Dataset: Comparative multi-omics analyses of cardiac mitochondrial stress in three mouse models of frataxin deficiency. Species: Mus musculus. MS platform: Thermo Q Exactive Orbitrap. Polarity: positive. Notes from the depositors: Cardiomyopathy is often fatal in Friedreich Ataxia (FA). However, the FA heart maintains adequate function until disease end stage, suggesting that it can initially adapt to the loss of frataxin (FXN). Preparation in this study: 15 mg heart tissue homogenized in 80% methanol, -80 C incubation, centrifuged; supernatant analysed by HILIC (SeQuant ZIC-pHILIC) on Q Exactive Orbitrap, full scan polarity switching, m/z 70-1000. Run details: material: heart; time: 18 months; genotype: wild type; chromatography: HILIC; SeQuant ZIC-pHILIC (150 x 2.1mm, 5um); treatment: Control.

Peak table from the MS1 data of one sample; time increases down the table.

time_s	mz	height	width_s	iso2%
743	166.052	3.6e4	7	-
743	239.128	3.4e4	107	-
743	347.097	3.1e4	7	-
745	491.032	1.6e5	14	13
745	615.154	1.5e5	12	-
745	510.027	1.3e5	15	-
745	262.068	8.3e4	11	-
745	107.007	5.3e4	14	-
745	296.097	5.1e4	10	-
745	208.075	3.2e4	19	-
745	207.124	2.9e4	96	-
746	877.047	2.0e5	14	-
746	215.094	6.3e4	40	-
746	165.113	5.1e4	237	-
746	672.070	5.0e4	10	-
746	95.006	3.8e4	9	-
746	227.115	3.4e4	15	-
746	996.084	3.2e4	11	-
746	183.061	3.2e4	37	-
746	735.118	3.0e4	19	-
746	263.087	2.9e4	9	-
746	237.054	2.9e4	10	-
746	141.102	2.6e4	200	-
747	164.056	2.1e5	16	-
747	428.012	1.7e5	11	-
747	347.149	1.2e5	14	-
747	427.997	5.8e4	16	-
747	668.078	5.5e4	10	-
747	136.056	4.8e4	14	-
748	255.064	9.3e4	11	-
748	484.276	6.1e4	14	-
748	338.076	5.4e4	12	-
748	382.101	4.5e4	12	-
750	458.181	2.1e5	15	-
750	625.115	1.9e5	11	-
750	246.109	9.6e4	16	-
750	335.073	9.1e4	11	-
750	422.036	5.5e4	14	-
750	632.147	4.6e4	9	-
750	386.231	4.2e4	16	-
750	899.027	3.8e4	15	-
750	92.070	3.5e4	17	-
750	130.123	3.2e4	17	-
750	188.055	2.9e4	9	-
750	610.183	2.5e4	16	-
751	242.642	4.0e5	17	-
751	273.147	1.2e5	20	-
751	472.000	1.2e5	12	-
751	874.096	1.1e5	10	-
751	405.008	4.3e4	14	-
751	465.992	4.2e4	26	-
751	300.191	3.9e4	15	-
751	684.202	3.0e4	95	-
751	443.047	2.7e4	15	-
751	323.109	2.7e4	8	-
752	346.040	5.9e4	20	-
753	630.070	7.3e4	11	-
753	142.086	7.1e4	25	-
753	469.049	5.8e4	10	-
753	227.100	3.0e4	9	-
755	569.977	2.9e4	11	-
755	96.064	2.7e4	8	-
756	248.090	7.0e4	17	-
757	186.076	3.4e5	5	-
757	191.066	2.6e5	11	-
757	371.036	1.7e5	10	-
757	226.038	1.5e5	9	-
757	144.065	1.1e5	22	-
757	212.105	8.3e4	15	-
757	266.088	8.0e4	29	-
757	776.083	8.0e4	11	-
757	168.065	6.1e4	20	-
757	221.077	5.3e4	10	-
757	248.020	5.1e4	7	-
757	547.996	3.9e4	14	-
757	401.060	3.2e4	9	-
757	235.080	2.5e4	6	-
758	444.031	4.2e4	11	-
758	425.035	4.1e4	12	-
758	447.031	3.6e4	6	-
758	208.027	3.4e4	9	-
758	164.008	3.3e4	42	-
760	84.044	4.4e5	5	-
760	167.048	4.3e5	4	-
760	120.065	4.0e5	5	-
760	144.101	3.3e5	5	-
760	102.055	3.3e5	5	-
760	138.055	3.1e5	9	-
760	166.086	3.0e5	5	-
760	115.050	2.6e5	5	-
760	241.154	2.2e5	6	-
760	98.984	2.2e5	21	-
760	159.076	2.1e5	7	-
760	76.075	1.8e5	6	-
760	170.092	1.4e5	6	-
760	182.081	1.2e5	9	-
760	106.086	1.0e5	5	-
760	181.028	9.4e4	5	-
760	140.081	8.5e4	5	-
760	95.024	7.5e4	16	-
760	87.055	7.4e4	5	-
760	155.081	6.8e4	42	-
760	270.064	6.3e4	10	-
760	203.006	6.0e4	6	-
760	168.069	5.7e4	32	-
760	124.076	5.4e4	57	-
760	145.049	5.4e4	23	-
760	164.143	5.1e4	387	-
761	202.107	2.0e5	10	-
761	171.076	1.8e5	10	-
761	112.050	1.0e5	37	-
761	487.116	8.7e4	11	-
761	221.149	7.7e4	7	-
761	526.014	5.0e4	11	-
761	488.003	4.6e4	15	-
761	567.969	4.1e4	14	-
761	178.122	3.5e4	327	-
761	178.072	3.4e4	16	-
761	665.945	3.1e4	9	-
761	253.008	2.8e4	7	-
762	324.059	4.5e5	22	-
762	300.084	4.0e5	10	-
762	414.884	8.2e4	37	-
762	745.911	5.8e4	11	-
762	540.833	4.5e4	19	-
762	767.894	4.2e4	15	-
762	573.819	3.8e4	11	-
762	300.983	3.1e4	43	-
762	322.065	3.1e4	10	-
762	213.015	2.7e4	6	-
762	102.128	2.6e4	61	-
763	433.886	2.6e5	12	-
763	140.011	1.9e5	21	-
763	196.961	8.2e4	10	-
763	400.900	7.9e4	11	-
763	180.086	7.6e4	12	-
763	123.044	5.5e4	9	-
763	218.943	4.5e4	17	-
763	414.896	3.5e4	20	-
763	221.021	2.8e4	5	-
763	392.914	2.7e4	9	-
763	333.086	2.6e4	43	-
765	239.139	2.5e5	125	-
765	116.011	1.4e5	12	-
765	146.027	1.1e5	9	-
765	126.066	6.2e4	323	-
765	284.694	4.2e4	33	-
765	193.133	3.4e4	83	-
765	256.165	3.0e4	31	-
765	140.070	2.7e4	275	-
765	266.159	2.6e4	17	-
766	438.842	3.7e5	16	-
766	336.894	2.7e5	16	-
766	460.823	7.8e4	32	-
766	212.106	7.7e4	23	-
766	166.050	7.1e4	47	-
766	357.933	4.7e4	36	-
766	228.123	3.7e4	29	-
766	120.966	3.4e4	20	-
766	531.864	3.4e4	16	-
766	285.034	3.1e4	9	-
766	507.918	3.0e4	9	-
766	417.860	2.9e4	9	-
766	514.836	2.8e4	11	-
766	654.769	2.6e4	12	-
767	262.139	1.7e5	11	-
767	263.052	1.2e5	12	-
767	353.920	8.6e4	32	-
767	688.066	5.5e4	21	-
767	382.959	4.8e4	15	-
767	480.936	4.7e4	21	-
767	224.031	4.4e4	9	-
767	320.019	3.3e4	7	-
767	193.002	2.7e4	52	-
768	109.028	4.3e5	11	-
768	207.005	1.9e5	13	-
768	260.053	1.5e5	16	-
768	242.042	6.3e4	11	-
768	404.941	3.2e4	14	-
768	191.103	2.6e4	10	-
770	225.016	1.6e5	16	-
770	290.145	5.6e4	11	-
770	206.066	5.0e4	11	-
770	399.985	3.8e4	14	-
771	262.128	4.3e5	6	-
771	268.104	4.1e5	4	-
771	128.018	3.2e5	6	-
771	143.048	2.9e5	6	-
771	146.117	2.6e5	5	-
771	148.004	2.5e5	5	-
771	221.110	2.2e5	4	-
771	664.116	1.9e5	5	-
771	240.096	1.4e5	17	-
771	144.102	1.1e5	5	-
771	86.096	1.0e5	118	-
771	169.986	8.7e4	8	-
771	144.138	8.7e4	5	-
771	220.118	7.8e4	8	-
771	279.093	6.7e4	5	-
771	263.027	6.1e4	9	-
771	213.159	6.0e4	110	-
771	195.003	5.2e4	24	-
771	170.092	3.8e4	34	-
771	158.117	3.6e4	46	-
771	147.055	3.6e4	322	-
771	313.111	3.4e4	8	-
771	225.196	3.3e4	84	-
771	115.063	3.1e4	32	-
772	298.993	6.4e4	18	-
772	710.048	3.7e4	25	-
773	502.917	4.7e4	19	-
773	503.055	3.0e4	10	-
775	125.071	4.0e5	398	-
775	543.048	7.8e4	9	-
775	305.001	7.7e4	20	-
775	276.107	7.5e4	15	-
775	145.097	3.9e4	41	-
775	497.962	3.8e4	19	-
775	402.055	2.5e4	19	-
776	301.152	3.1e5	15	-
776	521.066	1.1e5	9	-
776	402.977	8.0e4	17	-
776	127.039	4.9e4	18	-
776	266.042	4.8e4	11	-
776	289.114	2.7e4	19	-
777	151.625	7.9e4	14	-
778	716.179	1.4e5	18	-
778	631.149	9.5e4	12	-
778	358.593	5.3e4	14	-
778	520.929	2.5e4	14	-
780	243.074	2.0e5	21	-
780	132.073	7.2e4	9	-
780	273.037	7.0e4	12	-
780	219.005	6.6e4	12	-
780	237.016	3.0e4	10	-
780	168.077	2.9e4	144	-
781	313.029	4.9e4	10	-
782	717.182	4.2e4	15	-
782	265.056	3.4e4	23	-
784	338.901	4.3e4	32	-
784	673.162	2.6e4	10	-
785	305.080	3.3e4	16	-
785	163.075	2.6e4	319	-
786	240.925	1.1e5	27	-
786	427.095	6.8e4	12	-
786	380.112	2.5e4	10	-
788	358.876	1.5e5	23	-
788	416.872	1.1e5	36	-
788	183.975	8.7e4	26	-
788	438.855	4.9e4	18	-
788	394.091	4.4e4	10	-
788	478.835	4.1e4	16	-
788	158.922	3.9e4	22	-
788	418.842	2.5e4	19	-
789	262.907	1.3e5	18	-
789	380.858	1.0e5	16	-
789	330.072	7.8e4	32	-
789	500.817	2.5e4	12	-
790	360.883	3.6e4	17	-
790	278.909	3.5e4	18	-
790	300.891	2.9e4	14	-
791	142.948	2.8e5	22	-
791	460.837	4.2e4	15	-
791	360.140	4.0e4	22	-
791	261.121	2.8e4	18	-
793	164.930	4.7e4	18	-
794	332.074	5.2e4	14	-
794	375.223	4.9e4	11	-
795	234.077	3.4e5	20	5
795	103.086	1.5e5	319	-
795	159.076	3.9e4	13	-
797	188.115	6.7e4	10	-
797	178.992	5.5e4	9	-
797	402.977	4.2e4	9	-
797	747.907	2.6e4	6	-
798	386.047	1.2e5	10	-
799	283.018	3.7e5	15	-
799	257.149	5.0e4	83	-
799	589.043	2.8e4	14	-
800	551.968	5.1e4	10	-
800	624.095	3.7e4	11	-
800	370.253	3.0e4	21	-
802	152.056	1.6e5	12	-
802	725.924	6.1e4	11	-
803	366.096	1.7e5	12	-
803	790.010	1.1e5	15	-
803	871.060	7.9e4	11	-
803	209.128	3.4e4	12	-
804	369.249	1.7e5	20	-
804	521.066	1.2e5	11	-
804	605.979	9.5e4	25	-
804	260.053	8.4e4	11	-
804	719.090	3.9e4	33	-
804	270.148	3.5e4	14	-
804	136.057	3.4e4	16	-
804	155.118	2.6e4	66	-
804	185.077	2.5e4	15	-
805	207.005	2.5e5	11	-
805	140.011	1.8e5	11	-
805	185.128	5.3e4	18	-
805	207.078	4.7e4	19	-
805	242.042	4.0e4	12	-
805	164.082	2.6e4	49	-
806	584.088	3.8e5	12	5
806	627.948	1.8e5	25	-
806	284.052	1.5e5	11	-
806	98.984	1.2e5	11	-
806	213.094	1.1e5	22	-
806	266.042	1.0e5	11	-
806	181.028	9.6e4	22	-
806	267.172	9.1e4	386	-
806	396.091	5.7e4	7	-
806	538.083	5.7e4	11	-
806	124.024	4.6e4	16	-
806	109.028	3.9e4	11	-
806	406.012	3.9e4	23	-
806	791.005	3.8e4	6	-
806	629.947	2.8e4	22	-
806	298.187	2.6e4	28	-
808	546.999	2.4e5	14	18
808	212.087	1.3e5	29	-
808	589.991	1.1e5	11	-
808	248.089	7.3e4	15	-
808	359.084	6.1e4	15	-
808	589.009	5.9e4	12	-
808	302.063	4.3e4	12	-
809	212.084	1.4e5	31	-
809	225.072	1.2e5	19	-
809	222.055	6.3e4	17	-
809	136.056	5.9e4	17	-
809	551.952	5.2e4	16	-
809	631.019	5.2e4	14	42
809	410.015	4.9e4	15	-
809	270.013	4.7e4	9	-
809	184.045	3.7e4	17	-
809	159.100	3.7e4	273	-
809	224.088	3.3e4	10	-
809	935.031	2.6e4	14	-
810	508.034	1.6e5	15	-
810	166.052	8.9e4	12	-
810	183.061	8.4e4	19	-
810	215.094	7.4e4	22	-
810	400.244	6.5e4	52	-
810	248.169	5.6e4	91	-
810	383.217	5.6e4	35	-
810	628.949	4.9e4	25	-
810	168.069	4.5e4	28	-
810	508.064	3.0e4	16	-
811	333.057	4.4e4	11	-
811	351.068	3.5e4	12	-
811	505.003	3.4e4	21	-
811	609.007	3.3e4	20	-
811	228.170	3.3e4	21	-
811	591.980	2.7e4	13	-
813	212.111	2.9e4	10	-
814	164.056	1.7e5	34	-
814	459.185	4.9e4	27	-
814	545.959	4.4e4	31	-
814	191.164	4.2e4	286	-
814	190.157	3.1e4	15	-
815	205.155	6.5e4	16	-
815	137.071	6.0e4	11	-
815	372.545	4.8e4	11	-
815	144.138	4.8e4	46	-
815	175.144	4.4e4	28	-
815	205.082	3.4e4	18	-
815	196.080	3.2e4	34	-
815	164.070	2.9e4	86	-
816	423.182	3.7e4	34	-
816	567.969	3.1e4	34	-
816	247.080	2.5e4	43	-
818	405.009	3.7e5	24	-
818	458.181	2.1e5	28	-
818	912.004	5.5e4	15	-
818	82.674	2.5e4	10	-
819	347.149	1.5e5	30	-
819	426.991	1.1e5	13	-
819	766.063	4.9e4	13	-
819	281.099	3.5e4	52	-
819	186.185	3.1e4	321	-
819	627.200	2.7e4	17	-
819	933.983	2.6e4	9	-
820	551.968	8.3e4	17	-
820	649.943	4.0e4	18	-
820	136.066	3.8e4	58	-
820	410.086	3.8e4	10	-
820	566.078	3.4e4	11	-
820	747.908	2.7e4	20	-
821	320.108	3.2e4	8	-
824	340.080	1.6e5	21	-
824	137.059	1.4e5	61	-
825	234.087	1.1e5	22	-
825	248.090	6.4e4	35	-
825	450.018	3.6e4	56	-
825	252.993	3.3e4	12	-
825	177.088	2.9e4	39	-
827	136.056	6.1e4	64	-
827	375.114	2.9e4	10	-
827	181.083	2.6e4	71	-
828	263.087	1.2e5	10	-
